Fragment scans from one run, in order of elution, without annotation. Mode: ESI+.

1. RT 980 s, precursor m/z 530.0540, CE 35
- 277.069;206
- 306.797;235
- 308.903;46
- 336.773;103
- 351.238;54
- 369.092;210
- 397.004;999

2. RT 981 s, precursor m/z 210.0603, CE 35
- 174.957;65
- 192.928;999

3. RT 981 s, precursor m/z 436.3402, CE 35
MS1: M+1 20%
- 149.118;28
- 232.169;31
- 279.131;37
- 289.232;37
- 307.058;599
- 339.193;23
- 346.022;95
- 375.920;53
- 390.473;203
- 391.119;999
- 392.121;150
- 393.334;43
- 418.268;177
- 422.114;34

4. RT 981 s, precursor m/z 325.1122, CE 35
- 212.082;33
- 263.028;28
- 268.194;999
- 269.268;190
- 306.956;24

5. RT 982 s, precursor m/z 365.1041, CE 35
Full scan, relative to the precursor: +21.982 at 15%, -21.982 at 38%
- 184.995;597
- 203.112;999
- 217.187;80
- 259.015;66
- 261.158;49
- 275.027;267
- 276.978;25
- 303.187;126
- 304.954;31
- 319.038;120
- 321.176;25
- 329.157;243
- 332.965;29
- 347.070;950

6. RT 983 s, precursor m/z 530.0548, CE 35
- 248.819;21
- 277.051;125
- 289.117;28
- 307.010;203
- 308.983;47
- 336.944;74
- 351.125;78
- 369.061;188
- 395.319;24
- 396.966;999

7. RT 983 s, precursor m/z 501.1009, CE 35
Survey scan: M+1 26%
- 219.127;58
- 277.170;83
- 279.137;108
- 293.162;350
- 321.123;66
- 325.341;260
- 338.232;139
- 339.184;53
- 347.808;62
- 365.118;300
- 367.093;999
- 381.271;48
- 457.268;53
- 483.204;76

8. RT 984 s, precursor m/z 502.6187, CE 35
- 309.168;260
- 322.301;375
- 338.120;141
- 339.052;230
- 340.255;153
- 365.993;192
- 367.161;506
- 368.159;999
- 369.127;119
- 397.366;163
- 397.980;187
- 473.243;157
- 475.204;180
- 484.070;350

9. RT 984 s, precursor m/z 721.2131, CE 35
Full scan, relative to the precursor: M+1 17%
- 463.415;933
- 473.124;999
- 587.119;665
- 703.381;473

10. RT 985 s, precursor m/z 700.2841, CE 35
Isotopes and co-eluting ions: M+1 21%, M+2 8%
- 304.102;233
- 336.986;153
- 434.316;155
- 535.178;198
- 568.154;692
- 569.263;447
- 611.343;648
- 679.021;554
- 683.884;999

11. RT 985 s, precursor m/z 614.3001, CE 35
- 307.089;99
- 356.303;133
- 390.107;107
- 431.957;168
- 436.049;325
- 447.404;136
- 479.988;999
- 484.220;149
- 485.080;151
- 512.667;102
- 554.229;163
- 567.928;182
- 586.897;103
- 595.853;221

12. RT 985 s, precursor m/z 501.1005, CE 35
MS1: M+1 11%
- 218.089;96
- 279.100;156
- 292.957;365
- 320.875;287
- 325.065;414
- 339.164;115
- 365.300;210
- 366.439;256
- 367.091;999
- 419.318;67
- 455.466;91
- 457.558;79
- 468.199;93
- 483.132;79

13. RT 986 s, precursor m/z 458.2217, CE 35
- 250.140;888
- 258.940;650
- 276.987;323
- 294.793;403
- 323.730;441
- 328.889;283
- 353.961;339
- 361.404;375
- 362.162;408
- 394.855;511
- 396.083;504
- 412.685;496
- 413.287;999
- 440.141;912

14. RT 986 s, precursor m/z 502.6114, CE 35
- 177.060;134
- 280.246;241
- 292.942;576
- 294.186;450
- 322.274;173
- 339.039;329
- 366.938;193
- 368.030;999
- 373.173;844
- 387.118;150
- 413.058;723
- 414.746;180
- 483.580;128
- 484.902;204

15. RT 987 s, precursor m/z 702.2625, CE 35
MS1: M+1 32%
- 360.266;483
- 403.964;648
- 536.387;453
- 567.736;999
- 656.218;610
- 666.841;468
- 684.536;519

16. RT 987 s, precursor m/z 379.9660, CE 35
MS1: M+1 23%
- 251.178;36
- 305.321;37
- 336.071;999
- 362.011;30

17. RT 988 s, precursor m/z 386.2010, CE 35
- 208.863;243
- 254.012;229
- 278.933;256
- 285.256;273
- 295.192;995
- 308.238;605
- 323.859;974
- 338.261;603
- 340.407;846
- 341.897;281
- 345.280;355
- 366.355;258
- 368.115;999
- 376.999;224

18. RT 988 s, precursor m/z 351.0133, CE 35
- 217.085;34
- 234.956;105
- 261.041;460
- 287.066;23
- 289.065;77
- 304.081;23
- 305.083;315
- 315.199;24
- 333.069;999

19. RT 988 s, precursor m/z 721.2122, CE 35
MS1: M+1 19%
- 425.090;112
- 546.417;525
- 559.349;387
- 561.579;374
- 623.325;999
- 636.760;149
- 661.664;177
- 685.439;385
- 688.788;136
- 702.493;543

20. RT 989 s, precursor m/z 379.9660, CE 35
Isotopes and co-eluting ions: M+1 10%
- 305.185;45
- 336.077;999
- 361.129;48
- 362.055;30

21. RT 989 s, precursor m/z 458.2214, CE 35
- 250.061;398
- 295.022;298
- 322.930;129
- 324.193;122
- 329.172;227
- 352.134;84
- 359.875;112
- 361.809;128
- 394.908;129
- 413.168;999
- 422.283;80
- 428.439;118
- 440.106;283
- 441.141;89

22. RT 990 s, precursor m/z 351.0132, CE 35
- 216.979;26
- 234.908;114
- 260.992;435
- 287.028;31
- 289.008;64
- 305.062;305
- 332.982;999

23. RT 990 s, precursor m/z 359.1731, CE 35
- 114.904;105
- 185.117;46
- 209.851;119
- 229.916;48
- 242.909;46
- 257.977;53
- 258.842;203
- 259.823;383
- 294.299;157
- 294.967;424
- 295.883;999
- 313.035;728
- 340.724;741
- 341.760;560

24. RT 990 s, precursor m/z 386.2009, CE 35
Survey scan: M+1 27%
- 207.166;155
- 254.022;197
- 258.943;260
- 282.183;313
- 288.048;224
- 294.841;365
- 298.091;197
- 305.919;232
- 314.256;259
- 322.162;161
- 324.038;460
- 340.160;332
- 358.325;201
- 368.037;999

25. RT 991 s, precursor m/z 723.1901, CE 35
- 416.918;761
- 589.454;811
- 625.155;999
- 688.503;356
- 705.350;144

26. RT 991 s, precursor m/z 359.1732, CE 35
- 114.847;40
- 210.120;81
- 242.031;32
- 244.006;29
- 260.183;169
- 275.972;29
- 292.250;113
- 294.026;101
- 294.968;541
- 295.868;717
- 312.993;999
- 315.364;34
- 340.409;295
- 342.163;140

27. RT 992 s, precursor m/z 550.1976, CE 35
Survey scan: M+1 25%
- 292.276;140
- 342.391;140
- 350.114;216
- 360.125;169
- 370.391;104
- 415.001;227
- 417.349;285
- 418.205;225
- 420.769;553
- 470.474;246
- 474.976;277
- 504.361;159
- 532.451;999
- 533.308;142

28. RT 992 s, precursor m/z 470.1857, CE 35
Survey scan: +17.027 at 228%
- 225.911;84
- 295.169;154
- 340.315;348
- 341.219;999
- 365.988;86
- 366.991;110
- 378.098;133
- 380.056;97
- 383.236;95
- 411.086;99
- 414.138;115
- 424.082;243
- 452.228;227
- 453.118;105

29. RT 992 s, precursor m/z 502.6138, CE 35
- 145.021;212
- 294.095;183
- 325.926;436
- 364.332;193
- 365.285;173
- 368.072;999
- 369.361;208
- 373.215;310
- 404.296;160
- 411.385;337
- 416.288;310
- 448.394;196
- 455.817;140
- 484.194;263

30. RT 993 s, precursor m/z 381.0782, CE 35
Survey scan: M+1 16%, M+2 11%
- 200.915;105
- 219.022;107
- 247.039;36
- 250.972;37
- 275.035;95
- 290.987;42
- 319.046;87
- 335.017;30
- 336.000;229
- 337.062;239
- 345.086;130
- 362.993;999

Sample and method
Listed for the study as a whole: Petroselinum crispum, blank sample
Acquired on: LTQ-FT (Thermo Fisher Scientific)
This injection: organism: Petroselinum crispum; treatment: cultivation shelf grown; cultivar: Paramount
Study: LC-MS analysis of parsley
